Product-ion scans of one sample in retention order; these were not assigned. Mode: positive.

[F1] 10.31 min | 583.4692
**above 60% of base peak** 583.468
**5-25%** 581.452 / 325.204 / 580.442 / 327.221
**below 5%** 329.233 / 324.194 / 323.187 / 326.207 / 328.228 / 159.094 / 282.268 / 581.339 / 580.628 / 133.076 / 581.276 / 525.426 / 563.453 / 558.008 / 121.077 / 107.061 / 293.124

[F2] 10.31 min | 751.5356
**above 60% of base peak** 751.535
**5-25%** 497.305 / 495.290
**below 5%** 498.311 / 313.266 / 184.056 / 749.573 / 361.265 / 496.300 / 581.455 / 311.248 / 499.306 / 243.073 / 611.533 / 583.460 / 203.037 / 321.304 / 325.201 / 589.486 / 709.514 / 392.287 / 85.073

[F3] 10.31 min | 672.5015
**above 60% of base peak** 672.500 / 416.254
**25-60%** 352.255 / 608.500
**5-25%** 417.259 / 611.500 / 669.509 / 353.255 / 669.572 / 609.504 / 670.503 / 354.265 / 327.218 / 612.503
**below 5%** 629.376 / 613.454 / 418.256 / 149.112 / 610.505 / 147.095 / 218.134 / 109.075

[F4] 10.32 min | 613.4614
**above 60% of base peak** 613.461
**25-60%** 611.460
**5-25%** 325.203 / 357.231 / 326.207 / 355.217 / 610.477 / 551.444 / 327.219
**below 5%** 553.461 / 555.440 / 552.447 / 359.220 / 341.201 / 107.059 / 343.214 / 135.096 / 179.051 / 297.193 / 147.095 / 221.104 / 361.229

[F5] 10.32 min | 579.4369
**above 60% of base peak** 579.437
**25-60%** 323.190 / 325.204
**5-25%** 577.424 / 327.222 / 324.192 / 321.174 / 577.483 / 326.214
**below 5%** 149.110 / 135.094 / 159.095 / 576.441 / 147.097 / 282.268 / 237.094 / 119.059 / 363.205 / 576.363 / 201.147 / 163.126 / 577.303

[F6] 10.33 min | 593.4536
**above 60% of base peak** 593.453
**5-25%** 325.205
**below 5%** 326.208 / 341.201 / 591.458 / 310.303 / 590.476 / 133.079 / 339.182 / 339.216 / 337.174 / 205.143 / 590.446 / 161.112 / 145.080 / 591.375 / 107.062 / 187.125 / 537.430 / 333.200 / 121.077 / 163.129

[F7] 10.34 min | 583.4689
**above 60% of base peak** 583.468
**25-60%** 581.452
**5-25%** 325.203 / 580.442 / 327.221 / 329.235
**below 5%** 326.209 / 580.635 / 329.201 / 323.186 / 324.197 / 328.219 / 121.075 / 581.641 / 330.240 / 135.093 / 137.111 / 525.428 / 558.012 / 581.281 / 131.062 / 137.036

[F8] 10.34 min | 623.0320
**above 60% of base peak** 623.031 / 540.003
**25-60%** 477.985
**5-25%** 558.014 / 393.963 / 475.990 / 455.984 / 415.966 / 565.456 / 413.971 / 563.443 / 541.009 / 621.445 / 351.952 / 331.946
**below 5%** 566.460 / 289.931 / 307.195 / 564.442 / 367.218 / 395.960 / 290.915

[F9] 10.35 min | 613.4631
**above 60% of base peak** 613.465
**25-60%** 611.461
**5-25%** 325.203 / 357.231 / 610.451 / 355.216 / 327.223 / 359.223 / 326.211 / 553.453 / 551.442 / 358.233 / 592.598
**below 5%** 554.460 / 341.205 / 354.202 / 353.200 / 357.195 / 209.066 / 360.226 / 328.225 / 312.221

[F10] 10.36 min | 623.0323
**above 60% of base peak** 623.032 / 540.003
**25-60%** 477.986
**5-25%** 558.013 / 475.991 / 393.966 / 455.983 / 413.969 / 415.965 / 565.456 / 331.945 / 541.008 / 351.953 / 563.444 / 457.978 / 620.526 / 621.446 / 289.931
**below 5%** 395.960 / 353.949 / 606.616 / 478.980

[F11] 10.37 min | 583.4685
**above 60% of base peak** 583.468
**25-60%** 581.452
**5-25%** 325.205 / 327.220 / 324.188 / 580.442
**below 5%** 329.236 / 331.217 / 328.224 / 459.378 / 580.640 / 323.191 / 282.264 / 581.268 / 558.010 / 326.206 / 330.234 / 580.353 / 161.074 / 90.949 / 237.096 / 457.360

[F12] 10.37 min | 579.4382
**above 60% of base peak** 579.437 / 323.189
**25-60%** 325.205 / 577.427
**5-25%** 324.191 / 321.171 / 327.222 / 576.431 / 326.212 / 147.094 / 457.355
**below 5%** 463.303 / 177.070 / 171.097 / 321.136 / 121.080 / 576.536 / 119.060 / 169.082 / 296.318 / 145.079 / 322.176

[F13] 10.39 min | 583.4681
**above 60% of base peak** 581.453 / 583.468
**25-60%** 325.205
**5-25%** 327.219 / 326.209 / 580.440
**below 5%** 580.637 / 331.213 / 581.639 / 324.191 / 329.237 / 328.221 / 173.110 / 459.381 / 457.357 / 135.095 / 330.239 / 459.330 / 105.046 / 581.269 / 131.063 / 282.265

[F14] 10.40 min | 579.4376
**above 60% of base peak** 325.204
**25-60%** 579.437 / 323.188
**5-25%** 326.204 / 577.425 / 327.218 / 324.192 / 107.060
**below 5%** 173.113 / 105.045 / 133.078 / 145.082 / 93.042 / 321.171 / 135.095 / 576.422 / 237.097 / 577.502 / 131.062 / 322.177 / 282.266 / 111.054

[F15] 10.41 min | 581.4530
**above 60% of base peak** 581.453
**25-60%** 325.205 / 579.437
**5-25%** 326.208 / 323.188 / 327.220
**below 5%** 329.237 / 324.191 / 133.079 / 135.093 / 578.428 / 121.077 / 328.224 / 145.080 / 171.098 / 147.096 / 107.061 / 93.041 / 578.580 / 579.348 / 119.063 / 578.652

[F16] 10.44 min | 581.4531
**above 60% of base peak** 581.453
**25-60%** 579.436
**5-25%** 325.204 / 323.189 / 329.238 / 326.207
**below 5%** 327.218 / 324.195 / 159.096 / 578.427 / 161.113 / 93.042 / 135.095 / 121.077 / 147.097 / 109.077 / 95.057 / 579.350 / 119.062 / 107.060 / 255.155 / 145.080

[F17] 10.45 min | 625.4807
**above 60% of base peak** 622.029
**25-60%** 565.458 / 623.033
**5-25%** 625.479 / 540.005 / 623.464 / 567.471 / 566.458 / 367.218 / 477.985
**below 5%** 558.014 / 455.983 / 563.443 / 369.232 / 475.991 / 393.964 / 307.193 / 541.006 / 413.972 / 341.200 / 568.478 / 309.204

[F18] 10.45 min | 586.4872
**above 60% of base peak** 586.487
**25-60%** 583.464 / 329.236
**5-25%** 584.471 / 474.310 / 530.371 / 327.219 / 330.239 / 475.312
**below 5%** 418.245 / 331.219 / 159.096 / 476.313 / 328.226 / 531.383 / 471.380 / 326.210 / 147.099

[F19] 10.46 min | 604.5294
**above 60% of base peak** 601.479 / 601.551 / 602.482
**25-60%** 602.560 / 179.124
**5-25%** 301.204 / 133.078 / 377.291 / 159.097 / 345.234 / 175.128 / 95.058 / 161.113 / 147.096 / 145.078 / 119.062 / 359.288 / 215.165 / 171.095 / 185.115 / 163.126 / 151.091

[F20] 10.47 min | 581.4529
**above 60% of base peak** 581.453
**25-60%** 579.437
**5-25%** 325.204 / 323.190
**below 5%** 326.208 / 327.220 / 329.234 / 324.193 / 474.309 / 95.059 / 225.146 / 197.116 / 578.580 / 578.432 / 121.077 / 183.098 / 147.096 / 107.060 / 185.120 / 135.094 / 211.136 / 175.129

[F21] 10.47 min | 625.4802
**above 60% of base peak** 622.029
**25-60%** 625.480 / 623.032
**5-25%** 367.216 / 623.465 / 540.003 / 567.470 / 565.457 / 307.193 / 563.441
**below 5%** 477.986 / 566.462 / 369.233 / 558.015 / 368.219 / 455.982 / 393.966 / 308.196 / 309.206 / 413.970 / 564.446 / 341.200

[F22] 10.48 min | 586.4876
**above 60% of base peak** 583.465 / 586.487
**25-60%** 584.467
**5-25%** 329.235 / 327.219 / 474.314 / 330.241
**below 5%** 331.214 / 211.130 / 105.042 / 267.201 / 418.248 / 325.202 / 159.097 / 145.079 / 169.082 / 328.232 / 332.216 / 475.312 / 327.186 / 225.150 / 326.208

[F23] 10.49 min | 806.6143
**above 60% of base peak** 806.615
**below 5%** 184.053 / 803.611

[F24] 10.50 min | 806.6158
**above 60% of base peak** 806.615
**below 5%** 184.056 / 739.575 / 738.568 / 803.609 / 496.321 / 376.312

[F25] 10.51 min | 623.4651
**above 60% of base peak** 540.004 / 623.463
**25-60%** 367.217 / 477.987 / 565.460 / 563.445 / 558.014
**5-25%** 620.530 / 307.193 / 567.474 / 475.988 / 369.231 / 413.972 / 393.964 / 455.984 / 415.965 / 368.222 / 566.462 / 621.534 / 331.948 / 308.199 / 541.012

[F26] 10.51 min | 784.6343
**above 60% of base peak** 276.257
**25-60%** 586.554
**5-25%** 277.259 / 328.313 / 259.230 / 587.562 / 294.269 / 604.569 / 424.375 / 766.626 / 588.566 / 605.569 / 767.630
**below 5%** 394.363 / 425.377 / 329.315 / 406.360 / 247.227 / 295.271 / 589.573 / 310.301 / 260.234

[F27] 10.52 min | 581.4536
**above 60% of base peak** 581.453
**5-25%** 325.205
**below 5%** 326.208 / 579.437 / 323.189

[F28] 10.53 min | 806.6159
**above 60% of base peak** 806.615
**5-25%** 738.568
**below 5%** 581.453 / 739.577 / 803.608 / 614.560 / 804.694 / 184.056 / 804.630 / 369.346 / 224.182 / 582.456 / 210.170 / 740.571 / 482.326 / 182.135 / 128.119 / 416.318 / 379.279 / 227.169 / 196.151 / 744.611

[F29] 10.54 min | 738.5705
**above 60% of base peak** 738.568
**25-60%** 482.323 / 614.547 / 358.299
**5-25%** 615.553 / 315.181 / 483.330
**below 5%** 735.485 / 359.302 / 664.541 / 407.280 / 663.527 / 333.197 / 735.595 / 184.056 / 611.464 / 484.327 / 616.557 / 408.280 / 360.315 / 361.264 / 736.548

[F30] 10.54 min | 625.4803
**above 60% of base peak** 622.029
**5-25%** 623.032 / 625.481 / 540.005 / 623.466 / 565.458 / 477.986 / 558.016 / 369.234
**below 5%** 567.471 / 475.990 / 541.005 / 393.965 / 563.441 / 331.945 / 455.980 / 415.965 / 367.220 / 341.204 / 351.951 / 413.977 / 371.247

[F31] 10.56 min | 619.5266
**above 60% of base peak** 540.003 / 619.527
**25-60%** 558.015 / 363.280 / 477.987
**5-25%** 475.988 / 455.984 / 393.963 / 616.488 / 331.946 / 413.967 / 415.962 / 364.279 / 560.500 / 617.500 / 351.950 / 457.980 / 541.005 / 335.243 / 563.443
**below 5%** 289.930 / 353.946

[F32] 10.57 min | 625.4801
**above 60% of base peak** 622.028
**25-60%** 623.031
**5-25%** 625.481 / 540.005 / 623.461 / 560.498 / 477.985 / 567.472
**below 5%** 565.458 / 558.016 / 371.251 / 393.967 / 541.008 / 455.983 / 475.991 / 367.215 / 561.503 / 563.448 / 413.972 / 369.235 / 415.966 / 566.457

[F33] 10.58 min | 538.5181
**above 60% of base peak** 264.256
**5-25%** 265.259 / 282.268 / 252.256
**below 5%** 283.270 / 536.610 / 520.507 / 256.250 / 253.259 / 266.264 / 521.505 / 490.494

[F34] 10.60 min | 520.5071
**above 60% of base peak** 264.256
**5-25%** 265.258 / 282.269 / 252.254 / 517.363 / 280.253
**below 5%** 520.511 / 256.248 / 266.260 / 109.076 / 517.466 / 490.491 / 295.148 / 500.484 / 294.162 / 125.072 / 157.082 / 179.089 / 517.257 / 518.377 / 163.052 / 245.213

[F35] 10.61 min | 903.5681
**above 60% of base peak** 625.266 / 903.568
**25-60%** 626.268 / 565.244 / 538.253 / 885.559
**5-25%** 607.256 / 886.560 / 566.248 / 537.249 / 539.256 / 581.279 / 627.272 / 521.255 / 503.243 / 608.251 / 522.256 / 624.262 / 606.244 / 504.242 / 799.547
**below 5%** 887.566

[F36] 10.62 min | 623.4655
**above 60% of base peak** 623.465 / 540.005
**5-25%** 477.986 / 620.528 / 558.016 / 367.219 / 393.968 / 563.444 / 455.983 / 475.989 / 565.458 / 413.971 / 541.004 / 331.944 / 415.969 / 621.454 / 457.985 / 567.471
**below 5%** 368.223 / 341.202 / 564.442 / 287.937

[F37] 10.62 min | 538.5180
**above 60% of base peak** 264.257
**25-60%** 282.267
**5-25%** 536.611 / 265.261 / 252.254 / 256.250 / 283.270 / 300.311
**below 5%** 107.060 / 299.292 / 535.408 / 536.418 / 199.129 / 284.275 / 179.046 / 209.055 / 499.278 / 253.263 / 93.043 / 520.499 / 109.077 / 165.031

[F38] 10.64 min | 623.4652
**above 60% of base peak** 540.004 / 623.464
**25-60%** 477.987 / 558.017
**5-25%** 393.966 / 455.983 / 413.972 / 475.992 / 565.461 / 620.531 / 415.966 / 563.443 / 367.219 / 331.944 / 541.006 / 621.532 / 351.951 / 309.207 / 564.449 / 621.445 / 606.622 / 365.199

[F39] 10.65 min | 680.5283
**above 60% of base peak** 680.527
**25-60%** 424.282 / 616.530
**5-25%** 360.280 / 425.285 / 617.527
**below 5%** 677.506 / 426.283 / 361.280 / 545.496 / 678.526 / 165.070 / 325.212 / 275.112 / 362.300 / 161.112 / 618.527 / 677.421 / 600.528 / 621.504 / 361.234 / 365.201

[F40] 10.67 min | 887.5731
**above 60% of base peak** 591.260 / 609.269
**25-60%** 887.573 / 592.267 / 610.274
**5-25%** 608.264 / 885.555 / 549.249 / 869.561 / 548.238 / 607.251 / 559.232 / 593.264 / 611.280 / 531.235 / 870.566
**below 5%** 550.257 / 560.242 / 885.703 / 581.456 / 532.241 / 871.568

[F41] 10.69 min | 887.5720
**above 60% of base peak** 591.260
**25-60%** 609.269 / 592.264 / 887.571
**5-25%** 610.275 / 608.263 / 870.560 / 593.265 / 869.562 / 531.236 / 885.556 / 559.236 / 549.247 / 611.276
**below 5%** 548.240 / 607.250 / 560.244 / 581.449 / 532.241 / 550.249 / 885.625 / 582.457

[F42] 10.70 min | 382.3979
**above 60% of base peak** 382.397
**5-25%** 90.950
**below 5%** 237.098 / 109.081 / 323.188 / 380.181 / 325.206 / 139.054 / 105.041 / 307.107 / 339.181

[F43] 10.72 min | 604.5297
**above 60% of base peak** 601.556 / 602.555
**25-60%** 325.203 / 601.477 / 179.125
**5-25%** 349.264 / 602.476 / 285.211 / 331.258 / 323.188 / 350.271 / 131.062 / 326.206 / 345.229 / 301.201 / 545.492 / 149.108 / 349.205 / 359.285 / 583.466 / 159.101 / 163.127

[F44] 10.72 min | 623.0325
**above 60% of base peak** 623.033 / 540.005
**25-60%** 558.014 / 477.983
**5-25%** 475.988 / 563.441 / 455.980 / 393.964 / 367.217 / 565.453 / 564.447 / 413.966 / 415.968 / 331.947 / 541.013 / 351.952 / 457.980 / 620.521 / 566.460 / 368.219 / 606.617
**below 5%** 619.523

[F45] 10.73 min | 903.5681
**above 60% of base peak** 903.569 / 625.267
**25-60%** 538.256 / 626.267 / 885.557 / 565.246
**5-25%** 607.254 / 566.245 / 537.243 / 886.566 / 581.273 / 627.275 / 539.263 / 624.263 / 901.685 / 503.247 / 606.248 / 582.276 / 521.254 / 608.258 / 631.251
**below 5%** 581.444

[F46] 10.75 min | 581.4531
**above 60% of base peak** 581.452
**5-25%** 325.205 / 579.437 / 327.220 / 323.189
**below 5%** 539.478 / 471.377 / 326.209 / 328.220 / 324.191 / 565.450 / 578.575 / 121.074 / 579.277 / 163.055 / 300.279 / 177.072 / 579.323 / 296.326 / 578.515 / 281.123 / 97.076

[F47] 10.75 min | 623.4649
**above 60% of base peak** 540.005 / 623.466
**25-60%** 558.018 / 477.988
**5-25%** 475.986 / 563.443 / 393.963 / 565.455 / 415.963 / 455.981 / 413.973 / 331.949 / 289.932 / 351.953 / 606.619 / 541.008 / 567.471 / 564.443 / 367.216 / 478.976 / 395.958 / 566.458

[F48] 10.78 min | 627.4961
**above 60% of base peak** 627.496
**25-60%** 625.481
**5-25%** 567.475 / 624.472 / 624.517 / 565.456 / 371.251 / 428.368 / 606.617
**below 5%** 624.024 / 84.999 / 625.304 / 341.197 / 566.450 / 369.233 / 568.475 / 343.216 / 581.487 / 99.017 / 569.486 / 607.627 / 149.112

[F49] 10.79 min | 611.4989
**above 60% of base peak** 611.500
**5-25%** 609.482 / 327.220 / 609.335
**below 5%** 355.214 / 359.219 / 608.666 / 608.482 / 609.688 / 328.226 / 325.205 / 133.081 / 357.219 / 608.332 / 487.390 / 324.189 / 565.462 / 609.283 / 299.294 / 99.017 / 553.447 / 282.267

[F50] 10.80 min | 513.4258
**above 60% of base peak** 513.425
**5-25%** 283.251 / 256.249
**below 5%** 257.257 / 274.264 / 284.253 / 209.063 / 71.017 / 165.034 / 237.099 / 511.261 / 195.078 / 272.289 / 283.071

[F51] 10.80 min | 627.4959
**above 60% of base peak** 627.495
**25-60%** 625.484
**5-25%** 567.471 / 565.454 / 624.515 / 85.000 / 371.248 / 568.472 / 624.040 / 311.217 / 369.230
**below 5%** 341.197 / 625.312 / 99.019 / 606.622 / 428.366 / 144.083 / 569.498 / 372.253 / 564.446 / 566.468 / 209.174

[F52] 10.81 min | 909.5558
**above 60% of base peak** 631.253 / 909.555
**25-60%** 632.254
**5-25%** 613.243 / 537.225 / 555.237 / 581.214 / 587.261 / 633.261 / 614.243 / 538.233 / 556.235 / 582.217 / 588.258
**below 5%** 511.250 / 629.232 / 905.584 / 626.269 / 906.585 / 539.258 / 627.271 / 599.231

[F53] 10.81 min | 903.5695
**above 60% of base peak** 591.261 / 903.570
**25-60%** 625.267 / 592.260 / 626.268 / 623.283
**5-25%** 631.256 / 901.589 / 538.256 / 885.561 / 565.244 / 869.558 / 870.564 / 537.241 / 531.237 / 607.254 / 563.262 / 624.293 / 886.558 / 566.248 / 622.277 / 503.241

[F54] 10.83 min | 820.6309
**above 60% of base peak** 820.631
**below 5%** 818.604 / 759.532 / 760.535 / 184.053 / 817.580 / 635.548 / 224.183 / 383.353 / 636.552 / 761.552 / 817.687 / 251.073 / 818.509 / 624.579 / 613.563

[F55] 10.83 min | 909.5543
**above 60% of base peak** 631.253 / 909.555
**25-60%** 632.257 / 537.224
**5-25%** 555.236 / 613.242 / 581.214 / 587.261 / 556.239 / 538.227 / 633.261 / 614.247 / 588.261
**below 5%** 582.214 / 511.243 / 599.220 / 571.232 / 630.244 / 572.242 / 557.228 / 539.233 / 569.247

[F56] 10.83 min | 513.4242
**above 60% of base peak** 513.425
**5-25%** 283.255 / 256.254
**below 5%** 257.255 / 228.214 / 511.271 / 223.086 / 311.298 / 181.059 / 74.067

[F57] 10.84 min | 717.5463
**above 60% of base peak** 349.190 / 717.545
**5-25%** 350.194 / 369.344 / 715.560
**below 5%** 714.526 / 428.370 / 370.346 / 161.113 / 175.130 / 123.090 / 351.199 / 349.264 / 697.576 / 184.056 / 715.026 / 714.615 / 215.164 / 317.163 / 109.077 / 714.013 / 163.128

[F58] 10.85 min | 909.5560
**above 60% of base peak** 631.253 / 909.555
**25-60%** 632.256 / 537.225
**5-25%** 555.234 / 613.245 / 581.216 / 587.264 / 538.227 / 588.269 / 614.245 / 633.259 / 582.220 / 556.237 / 511.242
**below 5%** 539.240 / 569.245 / 512.252 / 615.242 / 557.237 / 629.225 / 599.222

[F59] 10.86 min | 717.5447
**above 60% of base peak** 717.544 / 349.191
**5-25%** 350.195 / 369.347 / 714.524 / 715.024 / 428.369 / 715.571
**below 5%** 161.114 / 370.350 / 714.020 / 233.210 / 429.368 / 351.196 / 349.138 / 371.358 / 104.083 / 135.095 / 165.145 / 175.130 / 163.130 / 123.094

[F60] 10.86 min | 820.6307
**above 60% of base peak** 820.632
**5-25%** 818.610 / 759.535 / 128.120 / 818.699 / 760.533 / 817.604 / 761.543
**below 5%** 184.053 / 635.550 / 586.515 / 210.166 / 383.356 / 382.355 / 636.544 / 146.959 / 267.148 / 161.109 / 561.304 / 581.485 / 563.460 / 706.527

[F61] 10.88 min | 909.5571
**above 60% of base peak** 631.255 / 909.556
**25-60%** 632.257 / 537.225
**5-25%** 555.236 / 613.241 / 581.218 / 587.263 / 633.261 / 538.228 / 556.237 / 614.245 / 582.220
**below 5%** 588.265 / 511.245 / 599.229 / 634.262 / 572.238 / 615.251 / 557.243 / 630.243 / 513.223

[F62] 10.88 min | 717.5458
**above 60% of base peak** 349.190 / 717.545
**5-25%** 350.194 / 714.533 / 369.347 / 715.028
**below 5%** 715.539 / 428.367 / 351.194 / 147.094 / 715.612 / 714.020 / 161.112 / 135.094 / 109.075 / 184.056 / 149.112 / 429.374 / 370.341 / 257.212 / 107.061 / 133.077

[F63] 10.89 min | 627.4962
**above 60% of base peak** 309.209 / 627.497
**25-60%** 565.461
**5-25%** 625.484 / 310.212 / 84.999 / 624.518 / 428.370 / 624.472 / 566.456 / 99.017 / 311.214 / 341.199 / 371.252 / 606.630 / 369.229 / 279.216 / 624.038 / 567.465 / 568.479 / 625.300
**below 5%** 569.484

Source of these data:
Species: Sarcophyton glaucum
Acquired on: maXis
Preparation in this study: Dried coral extracted with dichloromethane-methanol (1:1); reverse-phase C18 LC, ESI positive mode on a Bruker maXis QTOF.
Run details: extract: dichloromethane-methanol (1:1); material: soft coral, dried; setting: marine, 5-30 m depth; method: C18 reverse phase, ESI positive, maXis
Title: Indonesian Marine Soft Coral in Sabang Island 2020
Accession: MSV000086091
